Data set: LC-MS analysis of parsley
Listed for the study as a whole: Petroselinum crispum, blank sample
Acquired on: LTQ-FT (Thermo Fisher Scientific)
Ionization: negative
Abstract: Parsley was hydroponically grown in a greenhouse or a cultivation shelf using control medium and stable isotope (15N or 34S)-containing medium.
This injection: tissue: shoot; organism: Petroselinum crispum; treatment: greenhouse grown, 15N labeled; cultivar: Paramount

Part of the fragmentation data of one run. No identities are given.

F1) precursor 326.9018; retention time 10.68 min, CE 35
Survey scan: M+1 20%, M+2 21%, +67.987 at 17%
158.9789	2
242.9397	100
243.0120	2

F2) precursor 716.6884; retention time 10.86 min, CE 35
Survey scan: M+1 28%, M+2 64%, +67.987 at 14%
191.8269	41
226.1540	32
232.9737	39
236.8021	31
236.8257	35
290.9939	35
291.0256	49
394.6606	63
409.2668	40
436.5324	37
436.6685	34
525.8082	34
526.2042	100
569.7911	36
569.9657	44
570.3834	41

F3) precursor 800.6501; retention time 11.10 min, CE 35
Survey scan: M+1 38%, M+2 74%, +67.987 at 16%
220.9743	31
221.0539	39
221.0918	40
247.2567	43
247.3069	42
266.0480	31
290.7316	37
302.0173	39
315.7198	100
321.3896	46
323.2776	32
323.3499	39
323.3643	36
334.8562	93
409.0284	44
415.7476	37
431.8445	51
457.7751	52
457.8562	54
458.0116	33
499.3875	46
581.6534	52
590.2962	46
600.1775	32
600.3334	65
659.8653	39
659.9772	43
789.2931	95

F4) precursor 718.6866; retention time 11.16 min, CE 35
202.9252	20
202.9660	15
212.8120	14
296.8823	100
298.8810	70
368.0811	20
368.2886	15
368.3396	16
368.3781	16
409.2501	28
431.1576	13
431.3667	18
480.4055	34
526.1564	62
552.4627	34
552.8032	18
552.8794	18
578.0458	18
578.1436	16
581.5466	72
613.8558	40
630.3871	15
630.6849	16
649.4335	17
674.8011	17
694.8328	19

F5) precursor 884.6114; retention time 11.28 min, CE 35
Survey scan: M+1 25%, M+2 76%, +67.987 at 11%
261.7556	38
334.8681	100
356.3882	50
356.4116	37
480.3152	43
480.3916	46
480.8351	70
480.9268	55
513.4894	79
552.2399	45
552.3449	59
561.4801	87
613.7575	45
649.6084	40
649.7601	51
650.2560	69
744.6688	62
855.9319	41
856.0734	48

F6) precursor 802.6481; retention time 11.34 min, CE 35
221.7688	20
221.8319	19
227.9553	19
266.9897	19
267.0546	27
277.8416	34
277.9066	18
293.8319	26
294.2313	23
405.6613	31
451.9713	18
452.7722	17
452.8181	28
452.8813	21
452.9666	20
480.5368	23
498.4454	20
498.5670	28
498.7086	19
502.2943	61
530.9537	18
574.7354	19
574.8173	19
581.3375	21
611.1757	20
611.3933	20
611.5125	19
613.5933	18
736.4592	22
736.6924	100
777.9394	20
778.3521	23
778.8572	18

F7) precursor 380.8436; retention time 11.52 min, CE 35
98.9265	13
98.9421	15
99.9126	11
99.9228	11
121.0915	13
121.1031	13
121.1068	19
130.1278	13
130.1311	13
130.1398	14
134.1360	15
134.1452	17
159.2022	14
167.8417	21
167.8508	12
167.8578	11
167.8738	13
204.1351	15
213.9088	15
223.8667	31
242.2821	11
242.3064	16
255.8553	11
271.0608	38
296.8214	15
296.8820	100
334.8599	40
377.6524	22
377.6974	11

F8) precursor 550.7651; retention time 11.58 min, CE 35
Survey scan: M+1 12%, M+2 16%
164.1400	48
164.1465	44
172.9600	47
172.9852	46
173.0159	37
225.0890	50
251.1420	76
251.1720	39
266.0407	46
282.2856	38
288.6818	38
288.7869	43
334.8520	100
361.2484	42
376.4535	61
441.8423	38
442.1129	46

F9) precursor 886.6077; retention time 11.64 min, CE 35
286.3033	43
402.9235	37
458.6765	46
502.2930	100
552.6034	36
581.6988	38
630.6664	54
631.1096	35
649.6473	37
779.0342	42
849.3964	39
849.5851	33

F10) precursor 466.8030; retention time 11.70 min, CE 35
120.8823	10
141.1136	14
141.1189	11
167.0615	13
213.8107	13
213.8433	13
306.1555	13
306.6865	9
306.7611	15
306.9763	9
307.0001	11
318.8484	56
318.9711	19
319.0593	100
367.2523	13
430.9344	85

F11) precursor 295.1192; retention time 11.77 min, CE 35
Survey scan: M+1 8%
147.0560	100
220.9884	12
255.2658	2

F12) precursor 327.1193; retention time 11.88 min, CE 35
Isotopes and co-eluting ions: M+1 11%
85.0102	18
85.0149	16
92.0078	18
97.9323	17
97.9368	22
97.9397	19
147.0560	100
197.1461	19
221.9005	16
232.8697	15
232.9087	17
232.9351	23
276.2552	35

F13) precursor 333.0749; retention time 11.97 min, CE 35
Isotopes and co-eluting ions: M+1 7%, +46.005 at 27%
86.9894	4
90.9279	5
90.9341	4
90.9478	4
97.0235	4
113.9907	4
126.9088	8
130.0815	6
147.0190	5
147.0429	100
147.0560	84
152.9774	4
152.9960	19
178.0052	6
178.0431	4
180.8084	6
186.0041	7
187.9021	4
187.9118	5
188.9817	4
206.9401	6
233.7985	6
241.0112	28
241.0350	4
276.1256	4

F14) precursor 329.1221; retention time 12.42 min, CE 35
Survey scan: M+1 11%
86.0465	4
86.0542	3
89.9582	4
97.9059	4
97.9145	4
99.9138	4
106.9196	6
110.1233	3
110.1354	4
119.1562	4
124.0480	4
146.1682	6
147.0430	65
147.0560	100
163.0019	4
166.0284	3
212.2325	5
224.7412	4
315.8571	4

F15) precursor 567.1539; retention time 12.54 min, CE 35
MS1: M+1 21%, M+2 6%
162.8674	2
267.9778	2
325.0226	5
361.2705	3
381.0371	3
405.1009	19
406.1031	4
425.0019	3
436.1459	2
503.0495	2
503.1606	100
503.2163	2
504.1645	27
505.1688	4

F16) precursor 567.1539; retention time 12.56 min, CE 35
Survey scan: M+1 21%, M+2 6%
325.0222	3
405.1007	18
406.1051	4
503.1606	100
504.1640	29
505.1660	6

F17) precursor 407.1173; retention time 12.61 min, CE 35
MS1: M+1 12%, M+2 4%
148.0411	2
171.1682	3
195.9978	3
227.1400	3
313.1469	2
343.1241	100
344.1271	14
346.9218	3
368.8071	2

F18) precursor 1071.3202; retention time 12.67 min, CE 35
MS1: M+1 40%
381.0395	100
427.3550	55
460.4270	90
468.7179	59
473.2765	58
473.3188	56
493.5805	42
493.7072	42
502.1902	46
502.2716	93
505.9105	44
527.1510	43
581.1824	45
598.0161	55
910.9326	38
1037.0403	48

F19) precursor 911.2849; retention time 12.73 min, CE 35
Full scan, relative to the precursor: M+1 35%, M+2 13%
288.8354	39
288.8526	30
334.8571	60
364.3251	34
364.3614	40
364.4396	35
370.8662	30
479.4901	30
479.6736	36
480.0276	39
525.8787	40
526.2181	100
552.3031	44
581.2748	47
627.8499	37
785.7183	44
789.3149	73

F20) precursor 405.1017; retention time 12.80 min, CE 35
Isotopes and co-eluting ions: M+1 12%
105.8588	57
118.9136	60
118.9185	51
118.9201	47
125.1482	50
125.9790	51
145.9067	51
145.9271	44
161.7973	60
168.8555	66
186.2191	69
193.2420	47
195.2009	61
220.0611	68
220.1057	47
246.2048	53
256.9269	82
256.9819	64
271.7195	46
296.8550	51
296.9185	69
334.8515	91
362.3496	60
381.0599	51
381.2321	100

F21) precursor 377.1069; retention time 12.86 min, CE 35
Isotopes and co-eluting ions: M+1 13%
90.0855	2
94.9956	4
139.8359	2
179.0564	5
215.0330	5
237.1065	2
263.0775	10
313.1136	5
315.7245	3
318.2955	2
341.1087	100
341.7632	3
346.9579	2
347.1096	2

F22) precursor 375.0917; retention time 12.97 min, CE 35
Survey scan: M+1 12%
163.9225	40
184.1650	83
185.8293	38
210.0333	51
210.0632	37
220.9964	38
248.1155	61
248.1302	64
248.2115	43
276.2462	57
276.2796	44
303.1971	38
303.2430	50
303.2855	43
307.3164	45
327.6883	49
327.7623	51
334.8388	100

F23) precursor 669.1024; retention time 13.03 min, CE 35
185.7939	11
187.1923	9
191.1095	11
192.0262	11
192.0978	14
255.1670	10
255.1958	12
255.2570	9
372.1229	14
381.0381	30
383.4296	9
392.3109	10
402.7691	9
480.1900	9
521.4362	9
526.0716	14
526.1899	100

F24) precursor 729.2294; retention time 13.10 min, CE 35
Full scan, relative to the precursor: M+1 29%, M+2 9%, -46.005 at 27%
212.9120	33
222.0807	33
222.2251	34
222.9149	32
222.9492	40
223.7400	31
225.0717	30
226.0556	40
229.8991	48
230.1726	34
242.8172	36
289.3438	29
299.0129	31
339.0848	34
353.6706	32
353.7860	29
356.3047	31
356.3936	31
378.7715	30
381.0339	100
386.2513	30
425.7799	58
474.2115	38
474.3127	29
492.1952	52
492.2444	41
507.8335	30
508.0092	37
552.5658	32
568.8287	39
580.8772	57
594.3688	29
595.5247	37
607.4409	41
607.7942	30
669.4605	42

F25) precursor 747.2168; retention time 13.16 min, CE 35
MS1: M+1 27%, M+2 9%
225.1298	31
230.2448	32
231.7914	40
251.1044	41
251.1353	60
264.1900	34
266.3167	38
279.7848	39
282.1272	41
282.2274	37
285.2423	34
285.3293	31
298.2749	35
312.2037	44
312.2252	34
312.3734	34
313.1193	34
315.9958	39
334.8420	88
347.9067	37
347.9504	36
381.0271	95
401.0880	32
408.9496	62
454.1398	37
454.5270	39
480.2076	34
502.2638	100
590.0899	63
616.5187	52
640.2451	44
649.7076	46
706.4988	47
706.8020	36
709.2690	48
709.6816	55

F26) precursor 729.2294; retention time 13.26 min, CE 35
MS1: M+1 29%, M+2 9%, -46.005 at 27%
199.0633	27
202.8200	32
204.0135	33
210.9434	26
213.9170	29
220.1708	32
235.1738	27
235.2082	27
236.9244	29
245.8973	30
251.2753	31
251.2945	35
251.3153	28
252.2933	27
254.1815	28
254.1916	28
258.9108	30
259.2312	29
265.9612	32
265.9908	37
267.7832	31
276.1898	40
307.2434	31
324.9517	27
340.7459	37
381.0293	100
393.0513	27
430.1593	38
461.7746	27
473.0737	37
475.7243	39
502.2621	79
552.6946	30
613.7891	28
626.8212	42
627.1109	29

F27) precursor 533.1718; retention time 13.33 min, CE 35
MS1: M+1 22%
191.0558	100

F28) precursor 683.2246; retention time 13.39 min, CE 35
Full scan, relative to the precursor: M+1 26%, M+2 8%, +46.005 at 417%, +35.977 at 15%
241.8958	3
260.9975	2
290.3208	3
298.6957	3
298.7271	3
315.0026	3
315.7155	7
340.9187	3
341.0255	2
341.1093	100
341.2875	3
358.2062	3
358.3324	4
397.8545	4
413.8603	4
413.8898	3
502.2702	7
552.2783	3
607.8693	3
608.0396	3

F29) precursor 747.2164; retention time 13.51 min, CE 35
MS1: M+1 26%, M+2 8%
205.9149	7
216.0896	7
218.9855	8
228.0663	8
228.1764	6
229.0581	7
234.9587	7
274.2205	12
303.9876	15
325.9197	9
334.8516	19
366.9493	8
398.7287	9
401.7561	8
441.9160	7
446.6959	7
449.8041	7
468.5279	7
474.9691	10
493.1454	9
502.1467	7
502.2722	12
502.4238	8
517.9587	8
544.1021	6
547.6066	6
556.0742	100
568.0718	12
568.4771	7
586.0839	76
655.0357	8
659.1863	9
683.5897	8
683.7357	8
694.3753	7
694.7621	7

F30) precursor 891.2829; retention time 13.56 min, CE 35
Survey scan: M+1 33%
270.8557	49
271.0423	43
285.0746	42
285.1021	37
291.8252	45
318.8034	39
380.9767	34
381.0367	100
409.0143	37
456.2244	40
502.2622	82
552.1923	33
552.4102	33
552.7183	32
572.6970	34
572.9265	34
573.0916	34
596.9975	49
690.3467	35
736.0005	34
736.6633	95
813.5961	43

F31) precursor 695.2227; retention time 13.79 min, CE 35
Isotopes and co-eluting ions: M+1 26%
221.2258	3
221.2414	3
298.1073	4
298.1297	3
304.7895	4
319.3908	4
324.3846	4
334.8532	7
353.1093	19
381.0428	11
409.2181	4
436.3165	3
436.4575	3
460.4231	9
465.1185	3
475.7443	3
475.8394	4
496.7446	3
502.2812	9
502.7198	3
503.1614	100
503.5479	3
503.7370	3
504.9903	5
505.0524	3
520.0389	3
520.2615	4
526.8375	3
548.0358	4
560.3227	3
560.5530	3
613.6441	3
627.4337	3
627.6851	3
630.4312	3

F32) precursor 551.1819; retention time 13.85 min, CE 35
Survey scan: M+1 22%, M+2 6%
200.1813	3
209.0666	100
253.2908	2
269.0744	2
269.1410	2
381.0493	3
451.7112	2
488.4851	2
502.2875	4

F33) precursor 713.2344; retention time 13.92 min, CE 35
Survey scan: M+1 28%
200.0069	39
205.9604	35
209.0656	100
276.0616	35
276.0854	41
276.1057	38
291.0463	34
382.8916	42
382.9095	35
398.7760	65
460.3922	39
480.3950	52
480.4429	49
485.9602	58
486.2930	34
506.9439	45
581.3334	36
595.4177	42
595.6133	52
595.7989	48
597.4910	33
597.7485	41
597.8508	54
597.9348	34
613.8511	41
649.6251	40
649.7476	43

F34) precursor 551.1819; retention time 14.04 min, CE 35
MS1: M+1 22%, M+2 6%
149.9864	43
151.1461	41
173.8040	50
213.1623	33
215.7729	34
215.7875	51
237.7875	35
245.9679	64
279.0861	41
297.0031	37
298.1812	33
307.2806	41
307.3566	49
308.9792	34
316.0393	38
334.8525	94
396.9922	35
436.3495	40
436.4996	48
470.0426	58
470.1711	35
470.3586	42
502.2774	100
515.9463	42
516.3193	59
546.9789	39
547.3647	44
547.4645	56

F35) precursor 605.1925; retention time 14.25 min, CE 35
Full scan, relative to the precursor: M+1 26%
184.8430	2
184.8610	3
215.0561	7
231.2318	3
231.2556	4
232.1971	3
265.0932	27
275.8582	3
283.1038	11
283.8553	2
317.0888	9
334.8630	7
359.3527	4
379.7260	3
379.7686	3
381.0494	8
394.6619	4
394.7804	2
397.1344	9
412.7088	3
415.1458	25
483.4996	2
514.2788	3
514.4907	2
533.6899	2
533.9745	3
534.0435	2
538.2466	3
544.1595	6
551.9307	2
552.0189	2
572.6833	4
572.7569	2
573.1679	100
592.3918	2

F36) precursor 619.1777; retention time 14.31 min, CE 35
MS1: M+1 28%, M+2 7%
237.9810	2
315.7186	4
334.8513	3
334.8742	3
334.8886	3
376.8891	5
381.0396	5
408.7256	2
411.1139	6
414.3367	2
414.3820	3
414.4237	2
421.0168	3
427.4574	3
428.3774	2
429.1248	100
441.7538	3
441.8559	3
452.9643	2
453.1253	8
470.5164	3
471.1358	32
480.4287	5
483.7886	3
525.0523	2
526.2040	13
542.8503	3
543.1574	60
543.5734	3
585.4232	3
586.6940	3
587.1478	84
587.5414	3
601.1630	23
603.3087	2
609.5462	2

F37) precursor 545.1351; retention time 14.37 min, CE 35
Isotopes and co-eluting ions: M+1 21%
140.9382	4
140.9459	5
203.0197	100
215.8746	6
237.1332	5
306.0081	9
323.7984	6
327.8085	5
327.8304	7
334.7639	9
334.8475	6
381.0337	5
381.2541	5
398.9244	5
476.5380	9
476.6543	5
480.1212	5

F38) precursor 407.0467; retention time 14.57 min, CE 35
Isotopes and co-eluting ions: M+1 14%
108.0114	3
111.0916	3
111.0931	4
118.0603	4
122.0334	4
123.0788	3
123.0959	3
153.0630	3
160.0883	4
172.9196	3
172.9346	5
172.9482	4
185.2085	4
189.0050	4
196.0821	4
196.1151	5
197.0225	5
203.0198	100
217.0976	4
219.0355	3
242.9856	4
243.0069	3
262.3060	5
356.4389	9
362.0921	3

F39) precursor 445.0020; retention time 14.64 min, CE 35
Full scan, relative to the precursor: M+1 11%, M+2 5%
203.0198	100

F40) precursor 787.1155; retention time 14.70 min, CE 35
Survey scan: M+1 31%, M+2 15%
222.8444	25
222.8915	28
223.2115	34
223.2322	41
226.0454	28
226.0705	43
226.0890	26
235.8875	27
245.9989	34
246.0235	27
262.9918	39
303.8304	27
361.7563	53
412.0243	27
412.0688	28
412.1544	28
413.2184	39
425.8954	28
425.9640	28
433.0977	26
441.9715	34
502.2567	100
526.0414	28
526.1580	75
564.6480	31
581.4409	27
581.6199	36
610.1928	44
615.7995	40
642.3647	28
642.5292	28
642.6585	30
660.8568	29
736.6472	85
769.4940	27
770.0641	41
